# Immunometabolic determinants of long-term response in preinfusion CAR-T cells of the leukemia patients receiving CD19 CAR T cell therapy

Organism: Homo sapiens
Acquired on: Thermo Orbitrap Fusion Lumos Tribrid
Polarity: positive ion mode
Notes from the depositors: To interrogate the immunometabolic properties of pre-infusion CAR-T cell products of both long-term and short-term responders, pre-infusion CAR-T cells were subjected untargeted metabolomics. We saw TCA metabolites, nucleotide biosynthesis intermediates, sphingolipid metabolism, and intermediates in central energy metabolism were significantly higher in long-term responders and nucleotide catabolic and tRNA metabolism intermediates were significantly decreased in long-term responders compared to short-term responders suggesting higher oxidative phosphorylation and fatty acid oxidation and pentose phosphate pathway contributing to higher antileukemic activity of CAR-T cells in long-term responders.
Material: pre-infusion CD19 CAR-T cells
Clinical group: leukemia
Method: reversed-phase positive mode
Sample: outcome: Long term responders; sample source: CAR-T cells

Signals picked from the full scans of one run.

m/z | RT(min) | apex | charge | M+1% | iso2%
996.7045 | 4.32 | 1.5e6 | - | - | -
997.1055 | 4.32 | 8.4e5 | - | - | -
1245.3768 | 4.32 | 6.8e5 | 2 | 114 | -
623.8197 | 4.32 | 4.3e5 | - | - | -
1251.1233 | 4.32 | 2.1e5 | 2 | 82 | -
626.6146 | 4.32 | 1.7e5 | - | - | -
623.5692 | 4.33 | 1.6e6 | - | - | -
711.9338 | 4.33 | 1.5e6 | 1 | 38 | -
623.1932 | 4.33 | 1.5e6 | 2 | 70 | -
996.9047 | 4.33 | 1.3e6 | - | - | -
712.7929 | 4.33 | 1.2e6 | - | - | -
830.4211 | 4.33 | 1.1e6 | - | - | -
996.5040 | 4.33 | 1.1e6 | 1 | 31 | -
1245.6277 | 4.33 | 9.7e5 | 2 | 93 | -
831.4239 | 4.33 | 9.3e5 | - | - | -
623.0679 | 4.33 | 5.0e5 | - | - | -
997.3056 | 4.33 | 4.7e5 | - | - | -
996.3035 | 4.33 | 3.7e5 | - | - | -
222.1489 | 4.33 | 3.3e5 | - | - | -
837.7592 | 4.33 | 2.7e5 | - | - | -
623.9448 | 4.33 | 1.9e5 | - | - | -
1251.3726 | 4.33 | 1.8e5 | - | - | -
120.0236 | 4.33 | 1.7e5 | - | - | -
118.0862 | 4.33 | 1.5e6 | - | - | -
718.2235 | 4.33 | 3.9e5 | - | - | -
718.3667 | 4.33 | 3.2e5 | - | - | -
1245.1262 | 4.33 | 2.6e5 | - | - | -
724.0852 | 4.33 | 2.6e5 | - | - | -
717.9369 | 4.33 | 2.4e5 | - | - | -
844.4293 | 4.33 | 2.0e5 | - | - | -
628.4467 | 4.33 | 1.9e5 | - | - | -
179.0897 | 4.34 | 4.5e5 | - | - | -
718.0806 | 4.34 | 3.4e5 | - | - | -
723.9412 | 4.34 | 3.1e5 | - | - | -
724.2285 | 4.34 | 3.0e5 | - | - | -
723.7983 | 4.34 | 2.9e5 | - | - | -
133.0840 | 4.34 | 2.7e5 | - | - | -
633.5750 | 4.34 | 2.3e5 | - | - | -
844.2623 | 4.34 | 1.7e5 | 3 | 83 | -
131.1178 | 4.35 | 1.3e6 | - | - | -
167.0128 | 4.35 | 2.0e5 | - | - | -
113.1072 | 4.36 | 4.0e5 | - | - | -
926.4615 | 4.36 | 2.8e5 | 3 | 128 | -
997.2228 | 4.36 | 1.6e5 | - | - | -
695.3490 | 4.37 | 8.9e5 | 2 | 49 | -
556.4806 | 4.37 | 8.9e5 | - | - | -
298.0970 | 4.37 | 8.1e5 | - | - | -
556.2801 | 4.37 | 6.6e5 | - | - | -
695.0985 | 4.37 | 6.5e5 | 2 | 108 | -
556.6811 | 4.37 | 5.8e5 | - | - | -
556.8816 | 4.37 | 3.3e5 | - | - | -
708.3682 | 4.38 | 1.4e6 | - | - | -
826.2616 | 4.38 | 1.2e6 | - | - | -
708.5115 | 4.38 | 1.2e6 | - | - | -
708.2247 | 4.38 | 1.1e6 | - | - | -
708.6545 | 4.38 | 1.0e6 | - | - | -
620.0734 | 4.38 | 9.9e5 | - | - | -
619.9479 | 4.38 | 7.9e5 | - | - | -
826.5958 | 4.38 | 7.5e5 | - | - | -
620.1985 | 4.38 | 7.2e5 | - | - | -
708.7976 | 4.38 | 5.9e5 | - | - | -
173.1284 | 4.38 | 5.7e5 | 1 | 11 | -
825.9271 | 4.38 | 4.4e5 | 1 | 57 | -
991.1106 | 4.38 | 3.5e5 | - | - | -
991.3121 | 4.38 | 3.4e5 | - | - | -
708.9410 | 4.38 | 2.8e5 | - | - | -
180.1020 | 4.38 | 2.5e5 | - | - | -
991.7129 | 4.38 | 2.3e5 | - | - | -
709.0839 | 4.38 | 2.1e5 | - | - | -
1238.6360 | 4.38 | 1.7e5 | 2 | 133 | -
826.0942 | 4.39 | 6.4e5 | 3 | 141 | -
619.8228 | 4.39 | 6.3e5 | 2 | 65 | -
991.5118 | 4.39 | 3.9e5 | - | - | -
1238.8865 | 4.39 | 2.8e5 | - | - | -
1239.3875 | 4.39 | 2.0e5 | - | - | -
991.9133 | 4.39 | 1.9e5 | - | - | -
677.6957 | 4.39 | 1.7e5 | 3 | 127 | -
125.9862 | 4.40 | 5.6e5 | - | - | -
143.0396 | 4.41 | 2.7e5 | - | - | -
239.1490 | 4.43 | 1.4e6 | - | - | -
619.0700 | 4.43 | 8.1e5 | 2 | 80 | -
261.1309 | 4.43 | 3.3e5 | - | - | -
528.1845 | 4.43 | 2.7e5 | - | - | -
1004.2903 | 4.43 | 2.6e5 | - | - | -
256.1755 | 4.43 | 1.9e5 | - | - | -
694.7862 | 4.44 | 1.0e6 | - | - | -
714.7901 | 4.44 | 1.0e6 | - | - | -
618.9431 | 4.44 | 9.0e5 | 2 | 92 | -
695.3577 | 4.44 | 8.8e5 | - | - | -
707.6480 | 4.44 | 8.4e5 | - | - | -
707.5038 | 4.44 | 6.9e5 | - | - | -
997.9018 | 4.44 | 6.3e5 | - | - | -
178.2868 | 4.44 | 6.1e5 | - | - | -
623.1930 | 4.44 | 6.1e5 | 2 | 74 | -
703.5029 | 4.44 | 6.1e5 | - | - | -
703.6458 | 4.44 | 5.6e5 | - | - | -
708.0781 | 4.44 | 5.3e5 | - | - | -
619.3194 | 4.44 | 5.2e5 | - | - | -
703.7899 | 4.44 | 5.0e5 | - | - | -
1246.6239 | 4.44 | 4.7e5 | - | - | -
997.7013 | 4.44 | 4.6e5 | - | - | -
712.7922 | 4.44 | 4.2e5 | - | - | -
820.5858 | 4.44 | 3.6e5 | 3 | 96 | -
825.4191 | 4.44 | 3.6e5 | - | - | -
833.0873 | 4.44 | 3.5e5 | 3 | 148 | -
1251.1177 | 4.44 | 3.4e5 | 2 | 197 | -
833.9212 | 4.44 | 3.0e5 | - | - | -
703.9351 | 4.44 | 2.9e5 | - | - | -
1258.3669 | 4.44 | 2.9e5 | - | - | -
833.2539 | 4.44 | 2.9e5 | 2 | 157 | -
717.9379 | 4.44 | 2.8e5 | - | - | -
110.3892 | 4.44 | 2.7e5 | - | - | -
625.0693 | 4.44 | 2.7e5 | 1 | 63 | -
699.7877 | 4.44 | 2.7e5 | - | - | -
823.0880 | 4.44 | 2.5e5 | - | - | -
704.2224 | 4.44 | 2.4e5 | - | - | -
137.9586 | 4.44 | 2.4e5 | - | - | -
110.3670 | 4.44 | 1.9e5 | - | - | -
137.9309 | 4.44 | 1.9e5 | - | - | -
626.6974 | 4.44 | 1.6e6 | - | - | -
1247.1241 | 4.44 | 1.5e6 | 1 | 37 | -
694.9293 | 4.44 | 1.5e6 | - | - | -
715.5080 | 4.44 | 1.4e6 | 1 | 30 | -
178.2823 | 4.44 | 1.3e6 | - | - | -
626.3219 | 4.44 | 1.3e6 | 2 | 87 | -
1246.8742 | 4.44 | 1.3e6 | 2 | 98 | -
695.0729 | 4.44 | 1.3e6 | - | - | -
1001.5081 | 4.44 | 1.2e6 | 1 | 37 | -
716.3673 | 4.44 | 1.2e6 | 1 | 23 | -
695.2157 | 4.44 | 9.7e5 | - | - | -
626.1960 | 4.44 | 8.2e5 | - | - | -
830.5887 | 4.44 | 7.5e5 | - | - | -
619.1932 | 4.44 | 7.2e5 | - | - | -
1002.3077 | 4.44 | 7.0e5 | - | - | -
705.3637 | 4.44 | 7.0e5 | - | - | -
714.5046 | 4.44 | 6.5e5 | - | - | -
714.6479 | 4.44 | 6.1e5 | - | - | -
703.3651 | 4.44 | 5.9e5 | - | - | -
712.5054 | 4.44 | 5.5e5 | - | - | -
707.3628 | 4.44 | 5.3e5 | - | - | -
625.3190 | 4.44 | 4.7e5 | - | - | -
631.8264 | 4.44 | 4.6e5 | - | - | -
694.6427 | 4.44 | 4.5e5 | - | - | -
810.4178 | 4.44 | 4.5e5 | 3 | 102 | -
623.3173 | 4.44 | 4.5e5 | - | - | -
718.9343 | 4.44 | 4.5e5 | - | - | -
705.5034 | 4.44 | 4.3e5 | - | - | -
714.9336 | 4.44 | 4.0e5 | - | - | -
625.5679 | 4.44 | 3.8e5 | 2 | 46 | -
1255.1093 | 4.44 | 3.5e5 | - | - | -
810.5821 | 4.44 | 3.5e5 | 3 | 101 | -
701.9264 | 4.44 | 3.0e5 | - | - | -
825.2528 | 4.44 | 2.8e5 | - | - | -
110.4114 | 4.44 | 2.7e5 | - | - | -
699.5073 | 4.44 | 2.7e5 | - | - | -
701.3635 | 4.44 | 2.7e5 | - | - | -
701.2188 | 4.44 | 2.6e5 | - | - | -
1006.7059 | 4.44 | 2.6e5 | - | - | -
1250.8669 | 4.44 | 2.5e5 | 2 | 125 | -
137.9870 | 4.44 | 2.5e5 | - | - | -
1257.1160 | 4.44 | 2.4e5 | 2 | 133 | -
1261.8846 | 4.44 | 2.2e5 | - | - | -
202.0887 | 4.44 | 2.1e5 | - | - | -
718.5076 | 4.44 | 2.1e5 | - | - | -
1258.6164 | 4.44 | 1.9e5 | - | - | -
1257.3749 | 4.44 | 1.9e5 | - | - | -
822.9181 | 4.44 | 1.9e5 | - | - | -
110.4339 | 4.44 | 1.9e5 | - | - | -
622.9410 | 4.44 | 1.8e5 | - | - | -
138.0549 | 4.44 | 1.8e5 | - | - | -
110.3914 | 4.44 | 1.7e5 | - | - | -
721.7995 | 4.45 | 1.6e6 | - | - | -
716.2248 | 4.45 | 1.6e6 | - | - | -
721.5119 | 4.45 | 1.5e6 | - | - | -
1001.9104 | 4.45 | 1.3e6 | - | - | -
721.6555 | 4.45 | 1.2e6 | - | - | -
1247.6257 | 4.45 | 1.1e6 | - | - | -
1001.7084 | 4.45 | 1.1e6 | 1 | 18 | -
834.5907 | 4.45 | 1.1e6 | 3 | 209 | -
1002.1105 | 4.45 | 1.0e6 | - | - | -
1251.8839 | 4.45 | 9.3e5 | 1 | 58 | -
841.7634 | 4.45 | 8.3e5 | - | - | -
719.2231 | 4.45 | 7.5e5 | 1 | 37 | -
1252.3804 | 4.45 | 7.0e5 | 2 | 77 | -
631.5756 | 4.45 | 6.9e5 | - | - | -
714.3612 | 4.45 | 6.7e5 | 1 | 39 | -
631.4505 | 4.45 | 6.3e5 | - | - | -
998.1012 | 4.45 | 6.2e5 | - | - | -
707.9336 | 4.45 | 5.8e5 | - | - | -
626.9477 | 4.45 | 5.3e5 | - | - | -
707.7908 | 4.45 | 5.2e5 | - | - | -
841.5941 | 4.45 | 4.6e5 | 3 | 152 | -
1001.3051 | 4.45 | 4.5e5 | - | - | -
722.2293 | 4.45 | 4.4e5 | - | - | -
721.3655 | 4.45 | 4.2e5 | - | - | -
623.5694 | 4.45 | 4.1e5 | - | - | -
820.4220 | 4.45 | 3.5e5 | 3 | 106 | -
709.3627 | 4.45 | 3.4e5 | - | - | -
699.9307 | 4.45 | 3.4e5 | - | - | -
841.4240 | 4.45 | 3.3e5 | - | - | -
617.4438 | 4.45 | 3.3e5 | - | - | -
1254.8612 | 4.45 | 3.0e5 | - | - | -
718.2218 | 4.45 | 2.7e5 | - | - | -
612.1844 | 4.45 | 2.7e5 | - | - | -
615.8189 | 4.45 | 2.6e5 | - | - | -
253.1283 | 4.45 | 2.5e5 | - | - | -
721.9423 | 4.46 | 8.1e5 | - | - | -
722.0851 | 4.46 | 6.8e5 | - | - | -
719.0800 | 4.46 | 6.3e5 | 1 | 41 | -
631.7002 | 4.46 | 6.2e5 | - | - | -
842.0987 | 4.46 | 6.0e5 | - | - | -
629.5728 | 4.46 | 5.5e5 | - | - | -
1010.1162 | 4.46 | 5.1e5 | - | - | -
627.0723 | 4.46 | 4.8e5 | - | - | -
718.0760 | 4.46 | 3.8e5 | - | - | -
631.3247 | 4.46 | 3.1e5 | - | - | -
699.3580 | 4.46 | 2.6e5 | - | - | -
632.0767 | 4.46 | 2.1e5 | - | - | -
719.3666 | 4.47 | 5.8e5 | - | - | -
838.9255 | 4.47 | 4.2e5 | 2 | 59 | -
629.6979 | 4.47 | 4.0e5 | - | - | -
863.7594 | 4.47 | 1.8e5 | - | - | -
838.7597 | 4.48 | 3.6e5 | - | - | -
719.7969 | 4.48 | 3.1e5 | - | - | -
629.3223 | 4.48 | 2.9e5 | - | - | -
629.4476 | 4.48 | 2.8e5 | 2 | 106 | -
719.5103 | 4.49 | 4.8e5 | - | - | -
1240.8852 | 4.49 | 3.9e5 | - | - | -
216.0812 | 4.49 | 2.4e5 | - | - | -
517.1705 | 4.49 | 2.3e5 | - | - | -
1006.9075 | 4.49 | 1.9e5 | - | - | -
348.1242 | 4.49 | 1.8e5 | - | - | -
1101.5168 | 4.49 | 1.8e5 | - | - | -
328.1182 | 4.49 | 1.6e5 | - | - | -
549.4001 | 4.50 | 1.6e6 | - | - | -
549.5114 | 4.50 | 1.5e6 | - | - | -
248.0312 | 4.50 | 1.4e6 | - | - | -
327.1329 | 4.50 | 1.3e6 | - | - | -
178.2840 | 4.50 | 1.2e6 | - | - | -
495.1887 | 4.50 | 1.2e6 | - | - | -
135.0746 | 4.50 | 1.1e6 | - | - | -
106.0764 | 4.50 | 1.1e6 | - | - | -
987.7120 | 4.50 | 1.0e6 | - | - | -
117.0641 | 4.50 | 9.9e5 | - | - | -
1234.3872 | 4.50 | 7.6e5 | - | - | -
549.7337 | 4.50 | 7.6e5 | - | - | -
549.1769 | 4.50 | 7.5e5 | - | - | -
787.3726 | 4.50 | 6.6e5 | - | - | -
359.0828 | 4.50 | 6.3e5 | - | - | -
1240.1332 | 4.50 | 4.8e5 | 2 | 82 | -
342.1071 | 4.50 | 3.5e5 | - | - | -
367.0908 | 4.50 | 3.4e5 | - | - | -
787.6601 | 4.50 | 3.4e5 | - | - | -
172.0587 | 4.50 | 3.0e5 | - | - | -
223.0490 | 4.50 | 3.0e5 | - | - | -
701.6518 | 4.50 | 2.7e5 | - | - | -
620.0732 | 4.50 | 2.5e5 | - | - | -
289.0345 | 4.50 | 2.5e5 | - | - | -
125.5383 | 4.50 | 2.4e5 | - | - | -
202.0302 | 4.50 | 2.3e5 | - | - | -
995.9079 | 4.50 | 2.3e5 | 1 | 85 | -
250.0316 | 4.50 | 2.3e5 | - | - | -
357.0709 | 4.50 | 2.1e5 | - | - | -
1102.1191 | 4.50 | 1.9e5 | - | - | -
786.1644 | 4.50 | 1.9e5 | - | - | -
159.0916 | 4.50 | 1.8e5 | - | - | -
140.0688 | 4.50 | 1.8e5 | - | - | -
510.1532 | 4.50 | 1.8e5 | - | - | -
213.0645 | 4.50 | 1.8e5 | - | - | -
618.5751 | 4.51 | 1.3e6 | - | - | -
549.2886 | 4.51 | 1.3e6 | 3 | 84 | -
623.0767 | 4.51 | 9.2e5 | - | - | -
153.0853 | 4.51 | 6.4e5 | - | - | -
623.2014 | 4.51 | 6.2e5 | - | - | -
830.7654 | 4.51 | 5.6e5 | - | - | -
787.2305 | 4.51 | 5.3e5 | - | - | -
996.7162 | 4.51 | 4.1e5 | - | - | -
712.5156 | 4.51 | 4.0e5 | - | - | -
146.0601 | 4.51 | 3.7e5 | - | - | -
787.0860 | 4.51 | 3.6e5 | - | - | -
918.2662 | 4.51 | 3.5e5 | 3 | 106 | -
711.6562 | 4.51 | 3.4e5 | - | - | -
118.0651 | 4.51 | 3.3e5 | - | - | -
137.0460 | 4.51 | 3.1e5 | - | - | -
704.0772 | 4.51 | 3.0e5 | - | - | -
238.0763 | 4.51 | 2.8e5 | - | - | -
144.0808 | 4.51 | 2.5e5 | - | - | -
252.0024 | 4.51 | 2.3e5 | - | - | -
830.0964 | 4.51 | 2.2e5 | - | - | -
1248.6255 | 4.51 | 2.2e5 | - | - | -
593.9064 | 4.51 | 2.1e5 | - | - | -
441.0873 | 4.51 | 2.1e5 | - | - | -
351.1034 | 4.51 | 2.1e5 | - | - | -
708.7955 | 4.51 | 2.0e5 | - | - | -
1101.7170 | 4.51 | 1.7e5 | - | - | -
712.0867 | 4.52 | 1.2e6 | - | - | -
711.9434 | 4.52 | 1.1e6 | - | - | -
712.2288 | 4.52 | 9.6e5 | - | - | -
830.4329 | 4.52 | 7.7e5 | - | - | -
711.8001 | 4.52 | 7.5e5 | - | - | -
622.9515 | 4.52 | 6.8e5 | - | - | -
830.2657 | 4.52 | 5.4e5 | 3 | 152 | -
232.0590 | 4.52 | 5.0e5 | - | - | -
1240.3841 | 4.52 | 4.6e5 | - | - | -
996.3170 | 4.52 | 4.5e5 | - | - | -
712.3723 | 4.52 | 4.2e5 | - | - | -
996.5164 | 4.52 | 4.0e5 | - | - | -
549.8453 | 4.52 | 3.2e5 | - | - | -
996.1153 | 4.52 | 3.0e5 | - | - | -
718.0892 | 4.52 | 2.9e5 | - | - | -
714.0779 | 4.52 | 2.7e5 | - | - | -
918.0989 | 4.52 | 2.6e5 | 3 | 134 | -
787.5167 | 4.52 | 2.6e5 | - | - | -
1245.1427 | 4.52 | 2.2e5 | 2 | 126 | -
227.1756 | 4.52 | 2.1e5 | - | - | -
623.3268 | 4.53 | 6.8e5 | - | - | -
365.0924 | 4.53 | 4.3e5 | - | - | -
717.8036 | 4.53 | 4.2e5 | - | - | -
717.9472 | 4.53 | 3.3e5 | - | - | -
1244.8932 | 4.53 | 2.6e5 | 2 | 105 | -
717.6597 | 4.53 | 2.6e5 | - | - | -
152.1070 | 4.53 | 2.1e5 | - | - | -
622.8248 | 4.53 | 2.0e5 | - | - | -
837.0994 | 4.53 | 1.7e5 | 3 | 176 | -
628.2046 | 4.54 | 4.3e5 | - | - | -
832.7573 | 4.54 | 3.9e5 | - | - | -
998.9039 | 4.54 | 3.0e5 | - | - | -
999.1040 | 4.54 | 2.6e5 | - | - | -
715.3716 | 4.54 | 2.4e5 | - | - | -
714.2217 | 4.54 | 2.1e5 | - | - | -
1002.3083 | 4.54 | 1.8e5 | - | - | -
833.0912 | 4.54 | 1.8e5 | - | - | -
1062.9393 | 4.55 | 3.5e5 | 2 | 135 | -
832.9239 | 4.55 | 2.6e5 | - | - | -
677.8881 | 4.55 | 2.5e5 | 2 | 75 | -
948.7085 | 4.56 | 1.8e5 | - | - | -
230.0982 | 4.57 | 9.9e5 | 1 | 13 | -
283.1751 | 4.57 | 9.5e5 | 1 | 13 | -
300.2017 | 4.57 | 7.2e5 | 1 | 21 | -
145.0353 | 4.57 | 1.9e5 | - | - | -
758.9689 | 4.57 | 1.7e5 | - | - | -
207.1130 | 4.58 | 6.4e5 | - | - | -
713.9358 | 4.58 | 4.4e5 | - | - | -
162.1106 | 4.58 | 4.4e5 | - | - | -
209.1134 | 4.58 | 3.5e5 | - | - | -
713.3633 | 4.59 | 1.6e6 | - | - | -
713.5067 | 4.59 | 1.3e6 | - | - | -
713.6496 | 4.59 | 1.0e6 | - | - | -
713.7926 | 4.59 | 6.4e5 | - | - | -
624.4442 | 4.59 | 3.9e5 | - | - | -
624.3191 | 4.59 | 3.6e5 | - | - | -
104.0575 | 4.59 | 2.1e5 | - | - | -
429.0888 | 4.59 | 1.7e5 | - | - | -
832.0891 | 4.60 | 1.2e6 | 3 | 83 | -
713.2197 | 4.60 | 1.1e6 | - | - | -
831.9218 | 4.60 | 9.3e5 | 3 | 121 | -
998.5043 | 4.60 | 4.9e5 | - | - | -
713.0768 | 4.60 | 4.8e5 | - | - | -
624.5693 | 4.60 | 3.8e5 | - | - | -
624.1934 | 4.60 | 2.4e5 | 2 | 103 | -
831.7543 | 4.61 | 4.3e5 | - | - | -
998.7055 | 4.61 | 3.8e5 | - | - | -
314.1811 | 4.62 | 3.1e5 | - | - | -
220.1896 | 4.62 | 2.9e5 | - | - | -
297.1545 | 4.62 | 2.0e5 | - | - | -
489.6157 | 4.63 | 3.4e5 | 3 | 59 | -
114.0912 | 4.64 | 4.4e5 | - | - | -
114.0913 | 4.66 | 4.1e5 | - | - | -
209.1383 | 4.66 | 2.4e5 | - | - | -
709.6539 | 4.67 | 6.8e5 | - | - | -
709.3680 | 4.67 | 4.6e5 | - | - | -
182.1087 | 4.67 | 4.5e5 | 1 | 13 | -
827.4272 | 4.67 | 3.3e5 | - | - | -
993.1112 | 4.67 | 2.8e5 | - | - | -
709.2251 | 4.67 | 2.3e5 | - | - | -
992.7112 | 4.67 | 1.9e5 | - | - | -
709.5111 | 4.68 | 6.1e5 | - | - | -
621.1971 | 4.68 | 2.8e5 | - | - | -
620.9477 | 4.68 | 2.7e5 | - | - | -
621.0737 | 4.68 | 2.7e5 | - | - | -
620.8231 | 4.69 | 2.7e5 | - | - | -
992.9120 | 4.69 | 2.3e5 | - | - | -
168.1469 | 4.70 | 2.4e5 | - | - | -
344.2279 | 4.71 | 9.4e5 | 1 | 14 | -
327.2014 | 4.71 | 4.9e5 | 1 | 17 | -
188.0931 | 4.72 | 3.8e5 | - | - | -
201.1234 | 4.74 | 1.7e5 | - | - | -
141.0910 | 4.75 | 1.7e5 | - | - | -
358.2072 | 4.76 | 3.9e5 | - | - | -
124.0869 | 4.76 | 2.7e5 | - | - | -
127.0865 | 4.78 | 2.9e5 | - | - | -
131.1178 | 4.79 | 1.3e6 | - | - | -
150.0914 | 4.80 | 5.6e5 | - | - | -
113.1073 | 4.81 | 3.6e5 | - | - | -
372.1865 | 4.81 | 2.2e5 | - | - | -
174.1488 | 4.82 | 4.6e5 | 1 | 13 | -
388.2542 | 4.82 | 1.2e6 | 1 | 16 | -
371.2275 | 4.82 | 3.2e5 | 1 | 19 | -
360.0609 | 4.82 | 3.1e5 | - | - | -
124.0869 | 4.82 | 2.3e5 | - | - | -
